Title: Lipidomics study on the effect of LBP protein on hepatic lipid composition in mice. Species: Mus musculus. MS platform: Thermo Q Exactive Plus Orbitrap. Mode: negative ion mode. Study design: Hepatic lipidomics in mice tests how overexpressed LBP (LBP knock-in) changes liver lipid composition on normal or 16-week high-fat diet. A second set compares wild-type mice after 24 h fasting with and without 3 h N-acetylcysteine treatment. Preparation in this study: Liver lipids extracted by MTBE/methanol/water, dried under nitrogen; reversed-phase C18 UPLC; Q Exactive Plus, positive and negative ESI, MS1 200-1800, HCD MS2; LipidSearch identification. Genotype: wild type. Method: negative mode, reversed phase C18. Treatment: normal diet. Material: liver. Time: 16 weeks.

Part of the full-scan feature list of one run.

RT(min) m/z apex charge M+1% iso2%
10.58 948.503 2.0e5 1 81 -
10.58 954.466 1.7e5 - - -
10.58 894.444 1.6e5 - - -
10.58 911.466 1.1e5 - - -
10.58 272.229 8.3e4 - - -
10.58 390.904 7.9e4 - - -
10.58 208.063 6.3e4 - - -
10.60 1100.454 1.7e5 - - -
10.60 986.470 1.3e5 1 84 -
10.60 928.519 1.2e5 - - -
10.60 247.808 1.2e5 - - -
10.60 377.083 1.0e5 - - -
10.60 962.469 9.1e4 - - -
10.60 240.869 5.6e4 - - -
10.63 1106.470 2.1e5 - - -
10.63 960.469 1.8e5 - - -
10.63 868.602 1.0e5 - - -
10.63 205.024 5.0e4 - - -
10.65 598.851 7.3e4 - - -
10.67 1616.854 1.7e5 1 79 -
10.67 1016.578 1.3e5 - - -
10.70 868.402 4.8e4 - - -
10.72 1060.565 1.4e5 1 65 -
10.72 493.239 8.1e4 - - -
10.72 914.561 7.6e4 - - -
10.72 214.992 4.7e4 - - -
10.72 346.016 4.5e4 - - -
10.72 271.153 3.6e4 - - -
10.74 878.596 2.0e5 1 49 -
10.74 1468.376 1.4e5 - - -
10.74 846.574 1.3e5 1 72 -
10.74 1658.825 9.2e4 1 74 -
10.74 267.142 7.3e4 - - -
10.74 262.767 5.1e4 - - -
10.74 281.210 4.3e4 - - -
10.74 1565.840 4.2e4 - - -
10.76 266.150 1.7e5 - - -
10.76 1488.860 1.5e5 2 188 -
10.76 1523.353 1.3e5 - - -
10.76 1538.829 1.0e5 1 63 -
10.76 856.516 8.3e4 - - -
10.76 363.716 7.5e4 - - -
10.76 363.967 7.4e4 - - -
10.76 1557.845 7.0e4 - - -
10.76 469.018 6.6e4 - - -
10.76 770.558 5.9e4 - - -
10.76 313.200 5.1e4 - - -
10.76 746.483 4.7e4 - - -
10.76 259.117 4.6e4 - - -
10.76 827.386 4.5e4 - - -
10.76 253.143 4.5e4 - - -
10.76 299.184 4.5e4 - - -
10.76 954.560 4.4e4 - - -
10.76 472.333 4.2e4 - - -
10.79 1014.482 2.0e5 1 58 -
10.79 1277.802 1.7e5 1 60 -
10.79 827.512 1.5e5 1 50 -
10.79 886.574 1.5e5 1 44 -
10.79 956.452 1.3e5 1 45 -
10.79 868.481 1.3e5 - - -
10.79 1008.468 1.3e5 1 52 -
10.79 862.487 1.3e5 - - -
10.79 840.502 1.2e5 - - -
10.79 818.527 1.2e5 1 62 -
10.79 663.430 1.1e5 - - -
10.79 924.505 1.1e5 - - -
10.79 1076.454 1.0e5 - - -
10.79 1024.441 9.6e4 - - -
10.79 910.514 9.2e4 - - -
10.79 820.897 7.9e4 2 94 -
10.79 892.429 7.8e4 - - -
10.79 870.485 6.2e4 - - -
10.79 581.524 6.0e4 - - -
10.79 231.122 4.6e4 - - -
10.81 868.603 2.3e5 1 70 -
10.81 584.522 2.0e5 1 42 -
10.81 936.469 1.5e5 - - -
10.81 301.546 1.4e5 - - -
10.81 1082.471 9.7e4 - - -
10.81 574.494 9.3e4 - - -
10.81 295.189 4.1e4 - - -
10.81 282.250 4.1e4 - - -
10.81 262.136 4.0e4 - - -
10.83 844.603 2.6e5 1 52 -
10.83 1261.808 1.8e5 1 106 -
10.83 215.030 4.6e4 - - -
10.83 229.179 3.9e4 - - -
10.85 430.859 4.3e4 - - -
10.88 1251.786 1.8e5 1 82 -
10.88 858.576 1.2e5 1 52 -
10.88 308.914 7.3e4 - - -
10.88 249.806 5.3e4 - - -
10.88 470.869 4.0e4 - - -
10.88 238.868 3.7e4 - - -
10.90 1235.793 1.9e5 1 73 -
10.90 223.026 6.5e4 - - -
10.92 646.853 5.9e4 - - -
10.92 296.888 4.8e4 - - -
10.92 656.813 4.6e4 - - -
10.92 364.875 3.6e4 - - -
10.95 840.608 1.3e5 1 46 -
10.95 248.898 7.9e4 - - -
10.95 520.832 6.5e4 - - -
10.95 469.910 4.9e4 - - -
10.95 392.893 4.5e4 - - -
10.95 254.937 4.5e4 - - -
10.95 500.849 4.5e4 - - -
10.95 786.838 4.4e4 - - -
10.95 618.848 4.3e4 - - -
10.95 312.873 3.9e4 - - -
10.95 582.806 3.8e4 - - -
10.95 428.959 3.7e4 - - -
10.97 598.850 1.7e5 - - -
10.97 374.904 1.6e5 - - -
10.97 848.538 1.4e5 1 46 -
10.97 816.609 9.0e4 - - -
10.97 844.542 8.4e4 - - -
10.97 572.850 8.1e4 - - -
10.97 556.877 7.4e4 - - -
10.97 624.865 7.1e4 - - -
10.97 498.912 6.0e4 - - -
10.97 916.526 5.7e4 - - -
10.97 488.890 5.5e4 - - -
10.97 420.904 5.5e4 - - -
10.97 718.851 5.4e4 - - -
10.97 512.875 5.3e4 - - -
10.97 332.858 4.4e4 - - -
10.97 492.895 3.9e4 - - -
10.97 560.883 3.8e4 - - -
10.99 752.555 1.6e5 - - -
10.99 650.864 1.2e5 - - -
10.99 666.837 1.0e5 - - -
10.99 939.625 8.6e4 1 68 -
10.99 660.820 7.4e4 - - -
10.99 985.630 7.0e4 - - -
10.99 404.926 6.2e4 - - -
10.99 498.846 5.9e4 - - -
10.99 536.819 4.9e4 - - -
10.99 594.850 4.8e4 - - -
10.99 468.832 4.3e4 - - -
10.99 370.884 4.3e4 - - -
10.99 686.834 3.8e4 - - -
10.99 511.850 3.7e4 - - -
11.01 582.877 2.0e5 - - -
11.01 928.525 1.5e5 1 61 -
11.01 912.590 1.4e5 1 62 -
11.01 440.886 1.1e5 - - -
11.01 996.511 1.0e5 - - -
11.01 458.877 7.6e4 - - -
11.01 380.712 7.0e4 - - -
11.01 218.981 5.6e4 - - -
11.01 231.003 4.3e4 - - -
11.01 215.030 4.0e4 - - -
11.01 886.549 3.9e4 - - -
11.04 536.881 1.0e5 - - -
11.04 1018.592 6.7e4 - - -
11.04 316.885 5.6e4 - - -
11.04 239.948 4.6e4 - - -
11.04 975.604 3.6e4 - - -
11.06 972.513 1.7e5 1 59 -
11.06 906.618 1.7e5 1 64 18
11.06 950.605 1.1e5 1 60 -
11.06 1040.498 9.9e4 - - -
11.06 1483.897 5.6e4 - - -
11.06 550.860 5.1e4 - - -
11.06 1108.486 4.9e4 - - -
11.06 296.229 4.1e4 - - -
11.06 827.513 3.8e4 - - -
11.06 460.822 3.8e4 - - -
11.08 865.576 5.9e4 - - -
11.08 482.873 3.9e4 - - -
11.11 730.535 1.6e5 1 42 -
11.11 924.590 1.5e5 1 49 -
11.11 708.825 5.4e4 - - -
11.11 214.952 5.2e4 - - -
11.11 325.860 4.6e4 - - -
11.11 363.940 3.9e4 - - -
11.11 325.904 3.8e4 - - -
11.13 886.513 1.9e5 1 55 -
11.13 1456.879 1.4e5 1 80 -
11.13 768.512 1.4e5 - - -
11.13 954.502 1.2e5 - - -
11.13 1159.712 8.7e4 - - -
11.13 314.930 5.5e4 - - -
11.13 1022.490 5.2e4 - - -
11.13 240.869 4.8e4 - - -
11.13 394.850 4.0e4 - - -
11.13 265.949 3.7e4 - - -
11.15 776.555 2.5e5 1 48 -
11.15 848.538 1.7e5 1 50 -
11.15 916.525 7.7e4 - - -
11.15 588.822 5.5e4 - - -
11.15 844.543 5.0e4 - - -
11.15 566.900 4.1e4 - - -
11.15 514.816 4.1e4 - - -
11.15 360.972 4.1e4 - - -
11.15 526.865 3.8e4 - - -
11.18 756.550 9.6e4 1 38 -
11.18 604.868 8.9e4 - - -
11.18 240.927 5.5e4 - - -
